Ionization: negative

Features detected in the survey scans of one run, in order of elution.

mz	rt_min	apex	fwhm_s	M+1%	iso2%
135.902	6.84	9.1e0	4	-	-
446.120	6.84	7.1e0	3	-	-
103.921	6.85	1.1e1	5	-	-
744.237	6.85	4.1e0	5	-	-
437.233	6.86	1.6e1	5	-	-
122.894	6.87	5.1e0	4	-	-
174.878	6.89	9.9e0	7	-	-
525.260	6.89	6.1e0	3	-	-
134.899	6.91	8.1e0	3	-	-
102.949	6.92	2.7e1	64	-	-
146.935	6.92	1.5e1	6	-	-
130.890	6.92	3.0e0	7	-	-
128.931	6.93	4.1e0	6	-	-
125.934	6.93	7.1e0	5	-	-
127.869	6.94	1.2e1	5	-	-
118.926	6.95	6.1e0	5	-	-
178.984	6.98	8.1e0	3	-	-
125.929	6.98	8.1e0	6	-	-
117.930	6.99	1.8e1	10	-	-
145.931	7.00	1.8e1	11	-	-
617.278	7.00	4.1e0	5	-	-
207.850	7.00	3.0e0	4	-	-
102.953	7.01	1.9e1	4	-	-
218.871	7.01	1.1e1	8	-	-
127.872	7.02	2.0e1	6	-	-
134.896	7.02	1.1e1	6	-	-
136.888	7.03	7.1e0	5	-	-
125.877	7.04	2.1e1	7	-	-
162.837	7.05	5.6e0	4	-	-
115.920	7.06	3.4e1	19	-	-
134.983	7.06	9.1e0	8	-	-
174.874	7.07	1.2e1	7	-	-
114.932	7.07	7.1e0	7	-	-
575.275	7.07	7.1e0	4	-	-
123.904	7.08	7.1e0	5	-	-
138.012	7.10	4.2e0	3	-	-
117.927	7.11	1.9e1	12	-	-
162.983	7.12	1.2e1	9	-	-
206.969	7.13	1.9e1	5	-	-
146.935	7.13	1.4e1	3	-	-
134.891	7.13	9.2e0	10	-	-
112.986	7.14	7.1e0	6	-	-
117.930	7.15	1.9e1	9	-	-
225.898	7.15	6.1e0	5	-	-
206.973	7.17	2.3e1	4	-	-
183.019	7.17	1.8e1	8	-	-
159.869	7.17	8.8e0	5	-	-
101.933	7.18	1.0e1	5	-	-
178.985	7.18	7.1e0	5	-	-
168.837	7.18	3.0e0	7	-	-
125.929	7.19	6.8e0	5	-	-
513.277	7.19	4.1e0	5	-	-
114.941	7.20	7.5e0	4	-	-
105.942	7.20	2.0e0	5	-	-
114.931	7.21	8.1e0	6	-	-
123.900	7.22	8.2e0	7	-	-
262.859	7.23	1.4e1	5	-	-
172.866	7.23	9.1e0	4	-	-
137.009	7.24	3.7e1	25	-	-
229.013	7.24	3.0e0	4	-	-
217.868	7.25	1.1e1	4	-	-
178.974	7.25	9.1e0	3	-	-
126.884	7.25	6.1e0	7	-	-
250.835	7.25	3.0e0	5	-	-
496.732	7.26	3.0e0	5	-	-
768.590	7.27	4.1e0	3	-	-
188.867	7.27	3.0e0	3	-	-
114.936	7.30	1.2e1	4	-	-
183.013	7.30	1.0e1	6	-	-
125.874	7.31	2.6e1	5	-	-
162.983	7.31	1.4e1	7	-	-
144.926	7.33	1.6e1	4	-	-
427.746	7.33	3.0e0	3	-	-
113.926	7.35	3.3e0	5	-	-
136.903	7.36	5.1e0	5	-	-
135.903	7.37	6.1e0	8	-	-
565.286	7.37	4.1e0	4	-	-
272.796	7.37	4.1e0	3	-	-
104.928	7.37	5.1e0	6	-	-
511.293	7.37	2.0e0	4	-	-
114.936	7.38	9.4e0	9	-	-
160.899	7.38	4.1e0	5	-	-
127.956	7.38	3.0e0	6	-	-
130.888	7.38	3.0e0	4	-	-
296.799	7.39	3.0e0	5	-	-
206.972	7.40	2.0e1	12	-	-
174.877	7.40	1.2e1	7	-	-
147.893	7.40	5.1e0	5	-	-
425.099	7.41	5.1e0	3	-	-
170.869	7.42	5.1e0	5	-	-
146.937	7.42	1.4e1	12	-	-
134.892	7.42	1.3e1	5	-	-
112.985	7.42	9.1e0	4	-	-
115.921	7.43	3.1e1	20	-	-
207.836	7.43	5.1e0	4	-	-
144.923	7.45	1.1e1	5	-	-
134.898	7.45	1.0e1	3	-	-
493.255	7.45	9.1e0	4	-	-
118.996	7.46	1.0e1	4	-	-
127.930	7.46	2.0e0	4	-	-
174.871	7.47	1.1e1	4	-	-
125.926	7.48	1.0e1	4	-	-
205.841	7.48	6.1e0	6	-	-
178.852	7.48	5.1e0	6	-	-
125.873	7.50	1.8e1	6	-	-
183.017	7.50	1.0e1	5	-	-
170.839	7.50	4.1e0	5	-	-
261.847	7.50	3.0e0	5	-	-
100.935	7.51	2.2e1	6	-	-
122.897	7.51	6.1e0	6	-	-
427.110	7.51	4.1e0	5	-	-
168.842	7.51	3.0e0	6	-	-
218.872	7.52	1.5e1	5	-	-
217.862	7.52	9.1e0	5	-	-
125.932	7.52	7.1e0	3	-	-
184.854	7.52	3.0e0	5	-	-
489.235	7.52	2.0e0	6	-	-
458.147	7.53	1.5e1	3	-	-
118.930	7.54	7.4e0	4	-	-
187.858	7.54	5.1e0	5	-	-
665.141	7.55	2.0e0	4	-	-
100.933	7.56	1.7e1	6	-	-
114.939	7.56	1.1e1	6	-	-
182.900	7.57	5.1e0	3	-	-
161.848	7.57	4.1e0	6	-	-
129.939	7.57	2.0e0	6	-	-
134.987	7.58	1.0e1	6	-	-
190.917	7.58	7.1e0	6	-	-
161.870	7.58	5.1e0	6	-	-
130.893	7.59	5.1e0	5	-	-
143.103	7.59	4.2e0	3	-	-
175.872	7.59	4.1e0	4	-	-
853.447	7.59	3.0e0	3	-	-
169.908	7.59	2.0e0	5	-	-
117.930	7.59	1.5e1	6	-	-
143.986	7.59	8.1e0	4	-	-
263.871	7.59	7.1e0	4	-	-
117.925	7.60	1.6e1	8	-	-
170.846	7.60	4.4e0	5	-	-
118.017	7.60	3.0e0	4	-	-
167.880	7.61	3.0e0	8	-	-
132.870	7.61	2.0e0	5	-	-
147.887	7.64	9.1e0	3	-	-
190.872	7.64	5.1e0	10	-	-
101.952	7.64	3.0e0	5	-	-
502.697	7.64	3.0e0	5	-	-
343.791	7.64	3.0e0	4	-	-
115.923	7.65	3.5e1	10	-	-
467.823	7.65	3.0e0	4	-	-
157.863	7.65	3.0e0	7	-	-
203.836	7.65	3.0e0	5	-	-
230.875	7.65	3.0e0	4	-	-
207.838	7.66	8.1e0	4	-	-
148.898	7.66	3.0e0	4	-	-
179.842	7.66	3.0e0	4	-	-
145.930	7.67	1.6e1	4	-	-
122.893	7.67	9.1e0	3	-	-
621.612	7.67	2.0e0	4	-	-
118.994	7.68	9.9e0	4	-	-
153.866	7.68	4.1e0	5	-	-
754.572	7.68	2.0e0	5	-	-
799.417	7.68	2.0e0	4	-	-
515.255	7.69	5.1e0	3	-	-
146.938	7.70	1.6e1	7	-	-
172.867	7.70	1.1e1	6	-	-
132.898	7.70	3.0e0	7	-	-
216.860	7.70	4.1e0	3	-	-
707.293	7.70	3.0e0	5	-	-
125.875	7.71	3.2e1	9	-	-
677.151	7.71	4.1e0	4	-	-
127.870	7.72	2.2e1	21	-	-
262.865	7.72	1.0e1	4	-	-
754.572	7.72	2.0e0	5	-	-
206.973	7.73	1.8e1	7	-	-
174.880	7.73	1.2e1	7	-	-
272.790	7.73	6.1e0	3	-	-
187.848	7.73	6.1e0	6	-	-
189.860	7.73	2.0e0	3	-	-
118.933	7.75	8.8e0	4	-	-
112.987	7.75	7.1e0	8	-	-
163.861	7.75	6.1e0	4	-	-
187.979	7.75	4.1e0	6	-	-
139.012	7.75	2.0e0	5	-	-
103.917	7.75	1.2e1	4	-	-
114.934	7.75	8.1e0	5	-	-
199.806	7.75	4.1e0	4	-	-
469.767	7.75	4.1e0	3	-	-
177.879	7.75	3.0e0	4	-	-
113.925	7.75	2.0e0	5	-	-
162.984	7.76	1.5e1	7	-	-
101.941	7.76	8.1e0	4	-	-
205.836	7.76	6.1e0	7	-	-
1004.493	7.76	2.0e0	4	-	-
199.856	7.77	4.7e0	4	-	-
215.870	7.78	7.1e0	5	-	-
122.891	7.78	6.2e0	4	-	-
143.992	7.80	4.1e0	4	-	-
1637.964	7.81	3.0e0	4	-	-
134.896	7.81	1.2e1	4	-	-
217.860	7.81	9.1e0	4	-	-
135.904	7.81	7.9e0	5	-	-
416.800	7.81	5.1e0	2	-	-
379.789	7.81	5.1e0	4	-	-
151.917	7.81	3.0e0	4	-	-
344.718	7.81	3.0e0	3	-	-
147.895	7.82	7.1e0	4	-	-
162.835	7.82	6.1e0	4	-	-
189.865	7.82	5.1e0	5	-	-
756.614	7.82	2.0e0	5	-	-
173.869	7.83	1.5e1	7	-	-
262.851	7.83	1.1e1	5	-	-
157.873	7.83	4.1e0	6	-	-
299.818	7.85	2.0e0	6	-	-
146.938	7.86	1.7e1	5	-	-
183.017	7.86	1.1e1	4	-	-
123.870	7.86	3.0e0	3	-	-
525.690	7.86	3.0e0	3	-	-
866.375	7.86	3.0e0	4	-	-
174.877	7.86	1.1e1	3	-	-
262.858	7.86	1.0e1	4	-	-
135.900	7.86	8.2e0	4	-	-
551.233	7.86	2.0e0	4	-	-
129.870	7.86	2.0e0	3	-	-
101.931	7.88	1.1e1	5	-	-
174.832	7.88	2.0e0	7	-	-
123.904	7.89	6.1e0	4	-	-
127.938	7.89	6.1e0	5	-	-
163.866	7.89	4.1e0	4	-	-
210.951	7.89	3.0e0	3	-	-
114.937	7.90	1.1e1	8	-	-
100.934	7.91	2.2e1	15	-	-
117.923	7.91	1.5e1	5	-	-
183.012	7.91	1.2e1	3	-	-
134.898	7.91	1.2e1	6	-	-
307.856	7.91	3.0e0	3	-	-
125.874	7.91	2.7e1	4	-	-
218.867	7.93	9.9e0	5	-	-
119.912	7.93	7.2e0	3	-	-
259.874	7.93	4.1e0	3	-	-
860.597	7.93	2.0e0	3	-	-
136.865	7.94	4.1e0	4	-	-
132.868	7.95	5.1e0	3	-	-
143.864	7.96	6.1e0	5	-	-
153.877	7.96	5.1e0	5	-	-
122.889	7.96	3.0e0	5	-	-
517.079	7.96	3.0e0	3	-	-
118.992	7.97	9.1e0	5	-	-
129.872	7.97	6.1e0	6	-	-
617.701	7.97	3.0e0	4	-	-
172.866	7.98	6.5e0	6	-	-
476.102	7.99	9.1e0	4	-	-
122.895	7.99	6.8e0	3	-	-
150.909	7.99	4.1e0	6	-	-
544.093	7.99	2.0e0	7	-	-
118.936	8.00	1.1e1	7	-	-
171.935	8.00	4.3e0	5	-	-
146.940	8.01	1.4e1	3	-	-
118.995	8.01	8.1e0	6	-	-
125.874	8.02	2.8e1	9	-	-
563.107	8.02	2.7e1	5	-	-
162.833	8.02	8.1e0	2	-	-
145.927	8.03	1.4e1	5	-	-
136.888	8.03	6.6e0	9	-	-
100.961	8.03	3.0e0	4	-	-
515.284	8.03	2.0e0	5	-	-
112.987	8.04	6.1e0	2	-	-
176.862	8.04	4.1e0	7	-	-
134.894	8.05	1.8e1	4	-	-
162.981	8.05	1.3e1	6	-	-
125.933	8.05	1.2e1	5	-	-
352.860	8.05	8.1e0	4	-	-
157.860	8.05	5.1e0	2	-	-
155.871	8.05	4.1e0	4	-	-
679.003	8.05	3.6e0	5	-	-
144.924	8.07	1.7e1	7	-	-
141.867	8.08	6.1e0	4	-	-
563.109	8.08	2.0e1	4	-	-
160.903	8.08	4.1e0	4	-	-
117.930	8.09	1.4e1	3	-	-
186.876	8.09	4.1e0	5	-	-
172.831	8.10	6.1e0	6	-	-
839.512	8.10	2.0e0	5	-	-
183.015	8.11	1.3e1	2	-	-
178.977	8.11	1.2e1	5	-	-
215.876	8.11	8.4e0	3	-	-
118.992	8.11	6.1e0	4	-	-
206.971	8.12	2.2e1	7	-	-
103.923	8.12	1.3e1	6	-	-
469.791	8.12	6.1e0	4	-	-
173.872	8.13	1.2e1	4	-	-
218.873	8.13	8.1e0	7	-	-
170.830	8.13	7.4e0	4	-	-
197.814	8.13	5.1e0	5	-	-
562.088	8.14	2.2e1	6	-	-
101.945	8.15	9.1e0	3	-	-
517.104	8.15	6.1e0	8	-	-
180.835	8.15	2.0e0	5	-	-
134.896	8.16	1.5e1	14	-	-
151.877	8.16	5.1e0	6	-	-
119.905	8.16	3.0e0	5	-	-
125.878	8.17	2.1e1	4	-	-
119.000	8.17	4.1e0	3	-	-
106.991	8.17	3.0e0	4	-	-
183.014	8.18	1.3e1	4	-	-
192.869	8.18	2.0e0	5	-	-
145.927	8.19	1.4e1	4	-	-
469.784	8.19	7.6e0	2	-	-
100.932	8.19	2.7e1	7	-	-
215.872	8.19	7.1e0	4	-	-
112.982	8.19	5.1e0	12	-	-
634.023	8.19	4.2e0	10	-	-
149.908	8.22	3.0e0	5	-	-
841.532	8.22	3.0e0	4	-	-
185.850	8.22	2.0e0	4	-	-
218.868	8.23	1.3e1	4	-	-
125.872	8.24	2.3e1	6	-	-
117.928	8.24	2.2e1	8	-	-
179.841	8.24	3.0e0	3	-	-
165.895	8.24	5.1e0	2	-	-
148.899	8.24	4.1e0	4	-	-
101.940	8.25	1.1e1	7	-	-
144.926	8.25	1.1e1	4	-	-
112.990	8.25	6.1e0	4	-	-
129.881	8.25	5.1e0	4	-	-
103.951	8.25	3.0e0	3	-	-
100.934	8.27	2.2e1	3	-	-
125.928	8.27	1.2e1	3	-	-
127.874	8.28	2.3e1	11	-	-
188.855	8.28	7.1e0	3	-	-
189.859	8.29	5.1e0	4	-	-
185.884	8.29	4.1e0	4	-	-
218.872	8.30	1.1e1	4	-	-
122.898	8.30	5.1e0	7	-	-
100.931	8.30	2.5e1	6	-	-
162.980	8.30	1.2e1	5	-	-
110.956	8.30	3.0e0	3	-	-
187.852	8.31	1.2e1	4	-	-
103.922	8.31	1.1e1	11	-	-
206.974	8.32	1.9e1	6	-	-
144.921	8.32	1.3e1	5	-	-
136.885	8.32	8.1e0	5	-	-
118.995	8.32	5.1e0	5	-	-
679.151	8.32	2.0e0	4	-	-
262.857	8.33	1.1e1	5	-	-
557.295	8.33	5.1e0	5	-	-
176.846	8.33	4.1e0	3	-	-
421.773	8.33	3.0e0	7	-	-
135.902	8.34	8.0e0	5	-	-
200.847	8.34	4.1e0	3	-	-
167.867	8.34	3.0e0	4	-	-
129.869	8.35	7.1e0	4	-	-
265.827	8.35	3.0e0	5	-	-
160.868	8.35	3.0e0	4	-	-
424.780	8.35	3.0e0	4	-	-
679.151	8.35	2.0e0	4	-	-
146.935	8.36	1.4e1	5	-	-
145.930	8.37	1.5e1	11	-	-
160.900	8.37	4.1e0	3	-	-
141.867	8.38	8.1e0	6	-	-
177.842	8.38	3.0e0	3	-	-
196.885	8.38	3.0e0	4	-	-
178.852	8.38	3.0e0	5	-	-
224.831	8.38	2.0e0	5	-	-
352.864	8.39	6.1e0	3	-	-
171.886	8.39	4.1e0	5	-	-
227.783	8.39	3.0e0	4	-	-
125.876	8.40	3.0e1	12	-	-
218.870	8.40	1.3e1	6	-	-
117.930	8.41	2.0e1	12	-	-
130.886	8.41	8.1e0	4	-	-
174.828	8.41	3.0e0	3	-	-
205.838	8.41	9.1e0	3	-	-
196.885	8.42	3.0e0	4	-	-
229.797	8.42	2.0e0	5	-	-
157.870	8.43	8.6e0	3	-	-
125.926	8.43	8.1e0	5	-	-
112.989	8.44	6.1e0	7	-	-
143.876	8.44	5.1e0	3	-	-
188.832	8.44	3.0e0	5	-	-
100.931	8.45	2.1e1	4	-	-
180.907	8.45	5.1e0	5	-	-
104.925	8.45	3.0e0	4	-	-
144.919	8.46	1.3e1	4	-	-
655.677	8.46	2.0e0	3	-	-
206.973	8.46	1.9e1	6	-	-
198.868	8.46	4.1e0	4	-	-
137.009	8.47	3.4e1	26	-	-
101.940	8.48	1.1e1	7	-	-
162.838	8.48	1.1e1	2	-	-
405.261	8.48	5.1e0	4	-	-
188.832	8.48	3.0e0	5	-	-
379.777	8.48	3.0e0	4	-	-
161.866	8.49	7.9e0	5	-	-
179.844	8.49	3.7e0	3	-	-
186.867	8.50	5.1e0	5	-	-
699.202	8.50	2.0e0	6	-	-
333.799	8.51	5.1e0	4	-	-
141.925	8.51	4.1e0	6	-	-
788.608	8.51	2.0e0	4	-	-
160.844	8.52	1.4e1	5	-	-
